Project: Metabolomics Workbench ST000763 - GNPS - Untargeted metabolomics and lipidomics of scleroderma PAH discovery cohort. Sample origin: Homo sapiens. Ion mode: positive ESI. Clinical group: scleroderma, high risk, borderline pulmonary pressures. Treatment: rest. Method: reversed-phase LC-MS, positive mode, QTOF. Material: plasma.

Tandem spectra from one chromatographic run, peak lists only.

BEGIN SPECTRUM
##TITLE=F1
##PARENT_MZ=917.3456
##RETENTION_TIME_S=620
| Mass | abundance |
| ----- | ----- |
| 611.8790 | 21 |
| 612.8832 | 100 |
| 613.8899 | 75 |
| 614.8960 | 13 |
| 917.3421 | 97 |
END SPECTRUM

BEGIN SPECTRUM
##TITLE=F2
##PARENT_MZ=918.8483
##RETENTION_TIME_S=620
| Mass | abundance |
| ----- | ----- |
| 612.8859 | 9 |
| 613.8912 | 100 |
| 614.8961 | 32 |
| 918.8426 | 15 |
END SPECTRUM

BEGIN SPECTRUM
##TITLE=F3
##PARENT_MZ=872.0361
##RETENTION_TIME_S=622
| Mass | abundance |
| ----- | ----- |
| 252.2658 | 7 |
| 337.2663 | 5 |
| 537.4876 | 52 |
| 572.4829 | 34 |
| 572.5695 | 100 |
| 573.4948 | 7 |
| 574.5931 | 10 |
| 575.5009 | 20 |
| 599.4963 | 14 |
| 601.5213 | 48 |
| 602.5222 | 21 |
END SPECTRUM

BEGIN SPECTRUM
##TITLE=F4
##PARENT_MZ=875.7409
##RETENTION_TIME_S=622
| Mass | abundance |
| ----- | ----- |
| 263.2376 | 6 |
| 313.2739 | 4 |
| 339.2898 | 4 |
| 573.4871 | 4 |
| 574.4905 | 8 |
| 575.5017 | 69 |
| 576.5049 | 91 |
| 577.5170 | 67 |
| 578.5200 | 92 |
| 580.5350 | 4 |
| 601.5172 | 70 |
| 602.5208 | 100 |
| 603.5349 | 12 |
| 604.5359 | 26 |
| 840.7529 | 7 |
| 858.7620 | 41 |
| 872.9830 | 5 |
END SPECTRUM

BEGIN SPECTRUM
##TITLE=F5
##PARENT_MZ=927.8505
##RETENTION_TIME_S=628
| Mass | abundance |
| ----- | ----- |
| 297.2574 | 4 |
| 315.2684 | 10 |
| 316.2707 | 6 |
| 339.2893 | 9 |
| 340.2928 | 5 |
| 577.5186 | 47 |
| 578.5217 | 71 |
| 602.5213 | 6 |
| 603.5337 | 36 |
| 604.5369 | 67 |
| 605.5510 | 4 |
| 606.5502 | 8 |
| 625.5172 | 8 |
| 626.5206 | 17 |
| 627.5344 | 44 |
| 628.5374 | 89 |
| 629.5502 | 8 |
| 630.5522 | 17 |
| 653.5496 | 30 |
| 654.5526 | 72 |
| 892.7807 | 11 |
| 909.8806 | 9 |
| 910.7925 | 100 |
| 924.8543 | 4 |
END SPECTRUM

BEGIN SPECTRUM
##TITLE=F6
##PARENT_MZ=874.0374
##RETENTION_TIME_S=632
| Mass | abundance |
| ----- | ----- |
| 247.2407 | 6 |
| 252.2671 | 4 |
| 261.2270 | 11 |
| 264.2560 | 4 |
| 264.2720 | 4 |
| 265.2701 | 34 |
| 266.2731 | 7 |
| 339.2802 | 13 |
| 551.4775 | 10 |
| 551.5074 | 44 |
| 573.4719 | 10 |
| 573.4911 | 15 |
| 574.4888 | 37 |
| 574.5057 | 31 |
| 574.5925 | 15 |
| 575.5056 | 63 |
| 575.5237 | 16 |
| 576.5062 | 97 |
| 576.5992 | 57 |
| 577.5191 | 100 |
| 577.5432 | 29 |
| 578.5174 | 20 |
| 599.5046 | 33 |
| 600.5060 | 82 |
| 601.5170 | 7 |
| 602.5279 | 30 |
| 615.6295 | 14 |
| 616.6321 | 10 |
| 617.6403 | 7 |
| 617.6561 | 10 |
| 856.7319 | 8 |
| 856.7657 | 24 |
| 856.8088 | 16 |
| 856.8319 | 6 |
| 856.8674 | 31 |
END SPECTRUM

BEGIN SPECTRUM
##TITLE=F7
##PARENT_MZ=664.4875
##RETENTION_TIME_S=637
| Mass | abundance |
| ----- | ----- |
| 369.3509 | 100 |
| 552.3312 | 7 |
| 629.5472 | 6 |
| 647.5638 | 5 |
END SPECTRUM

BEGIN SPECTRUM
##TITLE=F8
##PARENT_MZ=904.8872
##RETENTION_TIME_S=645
| Mass | abundance |
| ----- | ----- |
| 265.2527 | 6 |
| 575.5034 | 5 |
| 577.5179 | 20 |
| 603.5319 | 79 |
| 605.5469 | 100 |
| 607.5596 | 24 |
| 631.5643 | 23 |
| 887.8046 | 15 |
| 901.9403 | 5 |
END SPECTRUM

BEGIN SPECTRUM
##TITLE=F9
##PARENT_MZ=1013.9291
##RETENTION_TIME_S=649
| Mass | abundance |
| ----- | ----- |
| 100.1121 | 6 |
| 101.1176 | 1 |
| 370.3617 | 6 |
| 371.3467 | 1 |
| 581.5350 | 2 |
| 667.6008 | 1 |
| 668.6405 | 4 |
| 673.5106 | 1 |
| 846.5579 | 2 |
| 855.7968 | 4 |
| 871.7662 | 1 |
| 871.7933 | 1 |
| 953.7683 | 1 |
| 996.8699 | 1 |
| 1013.9257 | 100 |
END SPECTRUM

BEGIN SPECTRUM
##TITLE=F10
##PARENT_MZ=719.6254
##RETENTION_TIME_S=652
| Mass | abundance |
| ----- | ----- |
| 184.0715 | 8 |
| 185.0746 | 1 |
| 215.1743 | 2 |
| 229.1919 | 1 |
| 243.2100 | 2 |
| 273.2587 | 2 |
| 351.2348 | 3 |
| 351.2864 | 3 |
| 369.3512 | 36 |
| 370.3570 | 2 |
| 371.3563 | 2 |
| 397.3954 | 2 |
| 604.5339 | 2 |
| 612.2598 | 2 |
| 659.4659 | 2 |
| 659.6147 | 8 |
| 659.6393 | 2 |
| 701.7520 | 2 |
| 702.7177 | 5 |
| 719.6345 | 100 |
END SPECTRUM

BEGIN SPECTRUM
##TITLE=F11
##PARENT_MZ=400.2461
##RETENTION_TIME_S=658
| Mass | abundance |
| ----- | ----- |
| 74.0977 | 4 |
| 88.0789 | 7 |
| 88.1131 | 100 |
| 383.2847 | 5 |
| 383.3656 | 37 |
| 400.2465 | 55 |
END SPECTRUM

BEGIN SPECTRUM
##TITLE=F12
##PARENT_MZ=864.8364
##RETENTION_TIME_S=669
| Mass | abundance |
| ----- | ----- |
| 563.5026 | 5 |
| 563.5330 | 19 |
| 564.5070 | 12 |
| 565.5099 | 17 |
| 565.5503 | 86 |
| 577.5173 | 36 |
| 579.5361 | 14 |
| 591.5311 | 26 |
| 591.5670 | 100 |
| 593.5649 | 4 |
| 593.5906 | 19 |
| 605.5500 | 7 |
| 647.6301 | 7 |
| 782.5604 | 25 |
| 787.6953 | 4 |
| 806.5588 | 16 |
| 829.7285 | 6 |
| 847.7296 | 8 |
| 847.8053 | 16 |
| 847.8421 | 7 |
END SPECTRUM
